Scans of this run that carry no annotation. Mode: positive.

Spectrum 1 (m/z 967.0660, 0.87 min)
126.0258|13.53
167.0300|13.82
229.9199|14.12
247.0004|13.23
247.9449|11.18
295.8001|17.36
321.9269|12.65
339.9346|11.18
349.9844|14.12
411.9366|12.65
432.7458|12.06
452.9248|13.23
453.9408|14.12
472.9322|14.71
507.1418|19.70
525.8951|20.00
563.9036|10.59
626.3197|12.35
664.7622|14.71
678.9630|11.18
789.9855|42.65
791.9918|13.53
815.1917|12.06
868.4155|16.17
920.1356|16.47
922.0095|100.00
923.0172|19.70
924.0714|15.59

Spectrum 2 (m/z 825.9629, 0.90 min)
202.0512|29.52
222.8789|21.86
245.8890|24.58
263.9012|20.21
265.8942|21.31
268.8783|33.89
292.9147|32.25
337.9071|18.58
358.8841|36.06
375.9198|32.79
424.8505|18.03
463.2081|20.21
467.9135|20.76
469.9152|16.94
470.8939|16.94
525.8267|13.66
542.1061|19.68
545.5969|33.33
575.8815|20.21
581.9379|34.42
584.9235|23.50
592.2300|25.68
693.9317|19.68
694.9637|25.68
740.1414|26.78
821.8403|17.48
822.3932|12.57
825.9698|100.00

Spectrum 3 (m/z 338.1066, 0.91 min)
95.0893|100.00
115.9777|48.76
151.0969|50.00
212.1983|68.77
238.0753|25.00
259.1113|65.02
291.1245|26.26
292.0987|91.22
295.9027|59.98
312.9416|77.48
322.9907|41.25

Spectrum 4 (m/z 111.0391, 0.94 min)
99.0123|100.00
99.8879|18.88
111.0410|71.09

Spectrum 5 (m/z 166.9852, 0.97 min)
84.9580|46.85
87.0457|39.65
109.0993|46.85
121.0610|63.09
124.0862|44.14
125.9766|5.40
148.9735|100.00
150.0138|45.04

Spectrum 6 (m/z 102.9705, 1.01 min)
88.0272|41.82
93.0416|5.45
97.0283|100.00

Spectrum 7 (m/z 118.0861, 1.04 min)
115.0482|12.24
118.0864|100.00

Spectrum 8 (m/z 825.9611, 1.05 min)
154.9947|14.33
263.8978|14.00
265.8746|23.00
305.8989|15.00
307.9049|25.34
322.8763|12.67
337.9069|14.66
353.9637|12.34
359.9052|20.34
373.9635|16.00
375.9113|12.34
383.9514|14.66
431.8074|14.33
451.9351|23.67
469.7555|12.34
469.9365|17.33
476.7284|23.33
481.9843|14.66
579.9432|29.32
580.9825|14.33
581.9247|15.66
623.9535|13.00
690.9026|15.66
711.9510|13.00
783.0933|12.34
821.9880|15.66
823.0049|15.66
825.9623|100.00

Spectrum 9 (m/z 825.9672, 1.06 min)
228.9080|72.07
245.8862|92.63
266.8771|75.00
283.0507|77.93
330.8729|60.30
331.2165|73.54
355.9111|100.00
395.8447|52.93
449.9046|58.84
468.1669|70.61
468.8984|55.86
469.9278|76.46
491.8451|75.00
508.8934|42.65
571.0729|76.46
581.9255|79.39
582.9439|64.70
584.9855|58.84
601.9836|61.77
679.6982|47.07
694.9474|63.23
700.0243|54.39
707.3543|75.00
711.9722|63.23
724.9093|67.63
758.7143|52.93
822.9913|45.58
825.9608|72.07

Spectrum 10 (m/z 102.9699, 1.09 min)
79.0143|18.31
84.9588|73.24
88.0240|90.16
97.0258|100.00
100.0350|73.24

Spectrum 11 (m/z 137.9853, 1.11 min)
79.0179|12.35
84.9574|100.00
102.9670|61.72
118.9639|30.86
120.9837|88.87
128.1300|7.41

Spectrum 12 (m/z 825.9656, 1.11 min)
232.0589|21.34
263.8914|24.90
304.9054|16.60
313.0892|13.83
336.9539|14.62
339.9088|20.95
357.9130|18.97
411.9405|20.95
447.9167|19.76
451.9099|21.34
469.0493|13.83
471.9340|15.42
522.9768|18.58
545.9683|15.42
581.9473|17.79
583.8996|19.37
654.0269|15.01
673.9527|17.40
693.9529|14.62
695.9280|22.53
713.2354|19.37
725.9323|13.83
726.9771|13.83
765.2117|16.60
767.1100|16.99
768.8564|16.60
822.0127|14.23
825.9642|100.00

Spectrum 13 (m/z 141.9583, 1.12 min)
88.9520|63.33
97.0670|100.00
97.1022|43.33
111.0347|57.52
125.0968|50.00

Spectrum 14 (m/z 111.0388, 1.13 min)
88.0227|100.00
90.0065|11.02
96.0084|100.00
99.0117|27.95
100.0311|53.37
100.8878|19.49

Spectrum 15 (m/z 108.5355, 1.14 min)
87.0004|71.19
89.9612|83.06
90.9471|100.00
96.0123|81.35
98.9089|50.83

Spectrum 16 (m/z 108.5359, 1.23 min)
86.0065|100.00
90.9463|64.55
96.0103|84.81
98.8555|30.37
105.0145|79.74

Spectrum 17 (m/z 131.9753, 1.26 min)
103.0417|18.18
113.9643|100.00
114.9736|29.37
131.9748|39.16

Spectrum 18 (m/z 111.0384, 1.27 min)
74.9764|29.30
87.0002|66.89
88.0229|100.00
93.0665|36.30
97.0297|40.77
99.0119|94.92
99.9455|31.84
99.9912|14.01
100.0321|43.31
102.0322|42.68

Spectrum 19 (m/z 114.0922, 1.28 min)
82.5338|47.61
114.0916|100.00

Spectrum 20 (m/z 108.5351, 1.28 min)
81.9443|86.13
87.0030|100.00
90.9443|58.45
96.0102|67.68
98.1333|35.38
99.1165|47.68

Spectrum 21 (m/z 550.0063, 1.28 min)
115.9626|35.94
219.2138|4.69
246.8877|32.81
247.9289|39.06
250.9052|40.62
291.0257|38.28
307.6640|4.69
310.8347|29.69
335.0042|30.47
335.9326|53.12
339.9305|32.81
411.9320|22.66
429.1674|42.97
450.4865|46.88
464.8219|25.78
467.1435|53.91
477.7903|21.88
491.1265|32.03
523.0900|4.69
526.9953|100.00
527.4775|37.50
538.1921|10.94
541.0645|7.03

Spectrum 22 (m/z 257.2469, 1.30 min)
205.1171|73.19
217.9588|58.94
239.1436|100.00
240.1592|62.50

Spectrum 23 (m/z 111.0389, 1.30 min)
74.9713|22.22
77.9962|85.69
89.0790|14.28
96.0102|88.87
97.0277|90.48
99.0086|90.48
108.8792|9.52
111.0388|100.00

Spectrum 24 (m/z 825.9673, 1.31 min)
97.9109|25.39
245.8954|29.10
261.9121|23.28
271.9377|23.80
315.9198|23.80
335.9035|26.46
427.0573|31.23
467.9172|20.63
468.7346|19.58
469.9060|23.80
471.9163|19.58
486.9853|19.04
512.8741|27.51
561.9173|18.52
570.8969|25.39
581.9376|34.40
603.3058|33.33
635.1707|20.10
660.7542|22.22
677.9898|19.58
693.9517|28.56
705.0031|20.10
714.9134|19.04
723.1063|16.41
753.3572|30.69
779.9195|15.34
810.7130|17.46
825.9594|100.00

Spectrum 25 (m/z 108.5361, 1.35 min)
98.5144|100.00

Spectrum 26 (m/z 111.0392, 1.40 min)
74.9713|31.71
90.0083|70.75
98.9187|35.38
99.0106|100.00

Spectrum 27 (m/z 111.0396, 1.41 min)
87.0033|100.00
88.0221|20.00
90.9500|11.70
99.0126|27.17
101.0335|7.17

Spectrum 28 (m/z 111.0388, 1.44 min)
96.0102|100.00
97.0258|93.21
98.9483|40.67
99.0150|84.77
100.0309|74.56
111.0388|74.56

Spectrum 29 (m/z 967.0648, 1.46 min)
277.9300|17.71
339.9451|11.02
416.7228|19.29
433.9577|19.29
434.9729|27.17
451.9727|11.81
468.8335|17.71
472.9488|22.84
529.9915|12.99
566.9564|13.78
567.0322|12.60
578.2205|11.81
580.1725|20.08
649.3724|17.32
657.9720|19.69
677.9626|14.97
733.8693|33.08
736.8773|11.02
769.7873|18.12
789.9763|15.75
824.1373|10.63
922.0012|100.00
922.1509|20.08
923.0010|24.01
923.9974|11.81
928.2565|11.81
945.3048|14.97
958.8052|20.08

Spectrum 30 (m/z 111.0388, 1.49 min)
79.0150|100.00
86.0765|84.62
87.0011|79.10
88.0277|96.68
96.0079|72.51
99.0136|80.22
108.0221|52.73

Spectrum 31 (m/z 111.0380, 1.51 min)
77.9998|73.68
88.0072|71.04
96.0063|39.48
97.0258|100.00
99.0093|86.87
100.0350|68.41

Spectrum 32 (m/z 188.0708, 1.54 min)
84.9588|41.33
97.9680|50.39
115.0716|39.67
146.0605|98.34
147.0604|49.58
153.0284|41.33
153.9791|45.46
169.1174|24.79
170.0571|46.29
170.0779|36.35
188.0730|100.00

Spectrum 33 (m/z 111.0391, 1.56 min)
79.0161|39.99
87.0029|43.75
88.0233|60.01
89.0228|24.38
96.0103|100.00
96.0882|10.00
97.0317|25.63
99.0128|82.52
100.0151|43.12
105.0124|16.25
111.0368|11.88

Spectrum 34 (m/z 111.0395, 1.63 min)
74.9386|80.27
87.0058|90.14
88.0230|100.00
96.0044|94.38
99.0274|78.86

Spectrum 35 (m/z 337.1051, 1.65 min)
183.9151|4.76
191.0215|43.65
238.9132|36.50
252.9182|34.91
256.2073|13.49
308.1769|26.98
320.2951|36.50
322.3227|28.56
337.1092|100.00

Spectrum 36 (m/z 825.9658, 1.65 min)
212.9143|28.74
242.9244|23.56
245.8986|23.56
245.9391|23.56
272.0099|18.97
315.8853|36.21
322.9297|31.62
338.9015|22.99
339.8903|27.59
469.9061|20.12
510.7200|21.84
523.9498|34.47
544.9650|38.50
550.7440|32.76
581.9266|19.54
582.9149|40.80
583.9185|20.69
622.0676|25.29
632.1183|33.91
668.0407|24.13
695.9276|33.33
713.9678|21.84
769.1811|20.12
770.5821|23.56
777.0244|23.56
807.3375|32.76
822.0391|21.26
825.9694|100.00

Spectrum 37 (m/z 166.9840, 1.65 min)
84.9601|100.00
87.0438|25.42
88.9515|33.89
133.0846|31.35
139.9853|42.38
148.9756|62.70
149.0753|33.89
150.0868|17.80
151.0405|45.75
151.1138|5.08

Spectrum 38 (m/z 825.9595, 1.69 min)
245.8881|22.33
259.9148|20.94
281.9079|25.59
314.9065|15.81
355.9259|21.86
357.9176|21.40
419.9065|25.12
452.9030|20.47
465.9111|13.02
470.9753|18.60
479.2035|14.42
503.1334|19.07
581.9360|10.70
583.9086|21.40
649.1497|24.65
655.0586|17.68
673.9520|14.42
675.4133|13.49
682.9253|23.72
693.9412|10.24
695.9326|9.77
702.6877|12.56
741.6880|7.44
790.9952|15.34
796.9440|20.47
822.0201|13.49
823.2588|17.21
825.9581|100.00

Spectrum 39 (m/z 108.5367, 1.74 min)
89.5073|37.04
90.9500|19.04
97.5140|28.56
98.5140|100.00

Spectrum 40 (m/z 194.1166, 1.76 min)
80.0337|58.06
117.0935|50.88
124.9856|43.75
164.9655|58.06
194.1152|100.00

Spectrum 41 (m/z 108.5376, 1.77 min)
87.0041|100.00
89.0209|50.00
96.2266|10.14
98.5089|81.88
99.0117|36.23

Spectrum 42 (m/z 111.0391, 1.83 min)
81.9354|55.57
87.0056|90.14
88.0098|100.00
92.8596|58.01
99.0145|74.07
111.0410|58.01

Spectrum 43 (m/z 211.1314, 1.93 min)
97.0630|14.89
131.0354|21.98
133.0869|25.54
135.0803|26.25
135.1173|48.22
151.0747|19.86
169.0527|51.76
188.9664|35.45
189.0484|41.85
195.1194|100.00

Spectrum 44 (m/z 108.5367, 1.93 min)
87.0048|100.00
89.9630|67.68
90.9461|67.68
99.0116|98.44
99.1105|70.75

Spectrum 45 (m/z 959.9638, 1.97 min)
107.9685|40.36
238.2316|5.51
269.0802|5.51
276.0973|40.36
337.1034|44.04
341.9458|47.71
353.1599|55.03
360.9316|40.36
442.4931|27.51
501.1247|5.51
503.7850|34.86
508.0058|44.04
546.0192|33.03
546.3444|17.43
550.0493|46.78
557.9803|25.68
571.0159|40.36
571.0872|14.67
587.7920|16.52
623.9931|28.44
631.8387|22.02
686.2806|21.11
699.1042|45.87
825.9709|83.50
930.7178|53.22
948.0273|19.26
957.9886|84.42
959.9579|100.00

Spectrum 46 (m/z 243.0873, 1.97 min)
140.0465|64.70
142.0225|13.07
155.0665|35.94
165.0503|22.88
166.0217|26.15
167.0710|35.30
173.0776|27.44
183.0454|24.18
185.9969|41.19
186.1026|36.60
188.2348|13.72
193.0491|34.64
193.0767|24.84
197.0860|51.61
202.9959|28.10
225.0505|30.05
225.0714|34.64
225.1191|22.88
226.0788|20.91
226.1463|28.10
243.0865|100.00

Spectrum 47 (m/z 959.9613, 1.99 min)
183.0078|47.68
231.0273|29.22
315.1643|46.14
345.0074|51.56
440.1712|18.46
449.9172|50.00
495.1616|32.30
537.7221|18.46
642.9655|20.76
684.7660|30.76
714.9191|28.47
752.5994|31.54
787.0925|43.85
791.5661|33.84
796.9501|22.30
811.5627|56.93
842.8531|24.61
865.2719|23.07
901.3992|25.39
909.5045|23.07
944.8472|6.15
945.8985|9.23
946.6017|13.84
946.6935|27.69
947.0483|21.53
957.9919|100.00
958.0428|30.76
959.9520|91.55

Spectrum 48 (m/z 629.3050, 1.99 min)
270.1019|25.37
322.0944|38.53
324.1097|23.41
352.1408|29.76
363.2808|30.25
370.4580|33.18
409.1892|20.97
412.2188|20.97
430.2720|32.20
443.2086|51.22
445.1986|20.97
478.9993|19.51
480.7935|21.46
497.2384|20.00
499.1286|25.85
506.2197|20.48
508.1940|17.08
511.2819|16.59
525.1792|19.02
525.2157|17.08
529.2885|28.78
530.2803|21.46
562.7567|23.90
566.2802|28.78
583.2943|21.46
612.2751|26.83
613.3032|16.59
629.3092|100.00

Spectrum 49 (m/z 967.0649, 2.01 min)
321.0428|45.46
359.9390|43.80
391.9230|31.40
397.8723|45.46
437.0902|28.10
447.0167|41.33
464.0810|28.10
517.1964|33.89
627.0757|39.67
677.9630|32.23
691.2578|28.93
711.1820|42.97
768.3215|40.50
789.9841|31.40
790.9813|29.76
800.1183|30.57
806.0222|36.35
808.0496|37.18
864.9444|32.23
892.0116|34.72
921.9146|29.76
922.0064|100.00
922.2225|35.55
922.9888|34.72
923.0437|42.97
923.9954|30.57
962.9593|28.93
964.0515|33.06

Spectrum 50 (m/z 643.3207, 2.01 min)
106.9320|16.50
165.1035|16.50
215.0981|32.35
242.1165|20.46
251.1006|20.79
256.0642|15.19
283.1176|14.53
296.1385|18.15
302.1209|17.16
316.1180|16.83
337.1619|14.86
343.1085|14.86
354.1881|21.12
389.1770|15.19
426.1748|20.13
426.2091|23.44
427.1713|19.14
443.2025|18.81
509.2299|22.78
509.2747|14.86
526.3006|14.53
544.3093|16.50
544.3390|18.48
581.3228|20.46
603.9851|15.84
623.2684|15.84
641.6204|25.07
643.3226|100.00

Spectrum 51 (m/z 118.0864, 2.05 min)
116.9688|15.78
117.9642|21.46
118.0849|100.00
118.1673|4.86
118.2559|10.53

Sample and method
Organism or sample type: Homo sapiens
Instrument: maXis
Material: skin swab, Armpit
Time: week 8
Clinical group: healthy
Treatment: personal products resumed
Method: C18 positive ESI, maXis Q-TOF
Dataset: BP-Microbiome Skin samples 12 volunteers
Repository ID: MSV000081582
